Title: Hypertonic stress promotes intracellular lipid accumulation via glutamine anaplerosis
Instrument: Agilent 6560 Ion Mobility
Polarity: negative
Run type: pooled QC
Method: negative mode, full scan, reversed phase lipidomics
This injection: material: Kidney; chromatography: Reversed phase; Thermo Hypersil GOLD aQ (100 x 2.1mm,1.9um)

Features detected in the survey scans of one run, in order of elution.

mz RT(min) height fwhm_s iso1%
927.0588 16.86 1.1e4 439 -
1395.9280 16.86 1.0e4 23 -
1103.0703 16.86 9.7e3 392 -
1191.0789 16.86 8.5e3 33 -
790.5509 16.86 8.4e3 10 -
331.0006 16.87 1.9e4 444 -
1144.9270 16.87 1.3e4 151 -
845.8275 16.87 1.1e4 7 -
693.0372 16.89 1.6e4 437 -
495.0180 16.89 1.6e4 305 -
457.0163 16.89 1.4e4 410 -
679.0364 16.89 1.4e4 449 -
228.9910 16.89 1.2e4 146 -
270.9978 16.89 1.1e4 25 -
222.9992 16.89 1.1e4 67 -
977.0622 16.89 1.1e4 396 -
271.0177 16.89 8.6e3 25 -
144.9918 16.91 2.0e4 480 -
375.0057 16.91 1.5e4 416 -
481.0076 16.91 1.5e4 43 -
711.0388 16.91 1.4e4 445 -
709.0383 16.91 1.4e4 452 -
264.9911 16.91 1.4e4 78 -
827.0494 16.91 1.3e4 447 -
305.0202 16.91 1.2e4 7 -
243.0040 16.91 1.1e4 5 -
1193.0774 16.91 8.0e3 10 -
1201.0808 16.91 7.8e3 22 -
381.0051 16.92 1.7e4 433 -
242.9881 16.92 1.4e4 6 -
180.9906 16.92 1.3e4 442 -
326.9970 16.92 1.3e4 6 -
272.9965 16.92 1.2e4 8 -
186.9995 16.92 1.2e4 70 -
997.7934 16.92 1.1e4 6 -
1023.8077 16.92 9.0e3 6 -
207.0051 16.92 8.4e3 10 -
111.0451 16.92 8.0e3 5 -
729.0408 16.94 1.4e4 452 -
703.0405 16.94 1.4e4 447 -
263.0026 16.94 1.3e4 65 -
266.9879 16.94 1.2e4 14 -
267.0053 16.94 1.1e4 14 -
259.1185 16.94 9.8e3 41 -
229.0077 16.94 9.3e3 26 -
1147.0737 16.94 9.2e3 379 -
545.0224 16.96 1.6e4 448 -
273.0084 16.96 1.5e4 31 -
337.0068 16.96 1.5e4 53 -
617.0310 16.96 1.4e4 450 -
769.0449 16.96 1.4e4 445 -
305.0054 16.96 1.4e4 46 -
633.6527 16.96 1.4e4 29 -
645.0329 16.96 1.3e4 10 -
1159.0778 16.96 9.0e3 383 -
597.5287 16.96 8.6e3 10 -
1153.0765 16.96 8.0e3 40 -
1141.0752 16.96 7.7e3 10 -
242.9910 16.97 1.7e4 33 -
861.0523 16.97 1.3e4 373 -
1396.9334 16.97 1.0e4 21 -
230.9876 16.99 2.0e4 152 -
681.0340 16.99 1.3e4 177 -
337.0280 16.99 1.3e4 21 -
845.0506 16.99 1.3e4 443 -
917.8881 16.99 1.2e4 17 65
1169.0784 16.99 7.8e3 19 -
1421.9463 17.01 2.5e4 19 95
1447.9622 17.01 2.3e4 18 77
325.0015 17.01 1.6e4 192 -
266.9984 17.01 1.2e4 60 -
289.0066 17.02 1.8e4 448 -
315.0066 17.02 1.5e4 222 -
631.0300 17.02 1.2e4 8 -
947.0592 17.02 1.2e4 441 -
232.9851 17.02 9.5e3 69 -
992.8036 17.02 9.1e3 5 -
1161.0722 17.02 9.0e3 30 -
280.9944 17.04 2.1e4 54 -
343.0047 17.04 1.5e4 360 -
245.0018 17.04 1.4e4 22 -
336.9991 17.04 1.4e4 21 -
739.0425 17.04 1.4e4 450 -
803.0480 17.04 1.3e4 451 -
212.9977 17.04 1.0e4 43 -
260.9994 17.04 9.8e3 24 -
1135.0704 17.04 8.6e3 40 -
170.9877 17.04 7.8e3 6 -
966.7889 17.06 2.2e4 9 72
881.0542 17.06 1.2e4 452 -
991.0633 17.06 1.1e4 428 -
1117.0722 17.06 9.9e3 385 -
201.1129 17.06 8.2e3 35 -
1217.0864 17.06 7.8e3 8 -
307.0031 17.07 2.1e4 445 -
301.0043 17.07 1.9e4 332 -
377.0091 17.07 1.5e4 360 -
403.0118 17.07 1.5e4 446 -
863.0534 17.07 1.3e4 451 -
234.9992 17.07 9.1e3 69 -
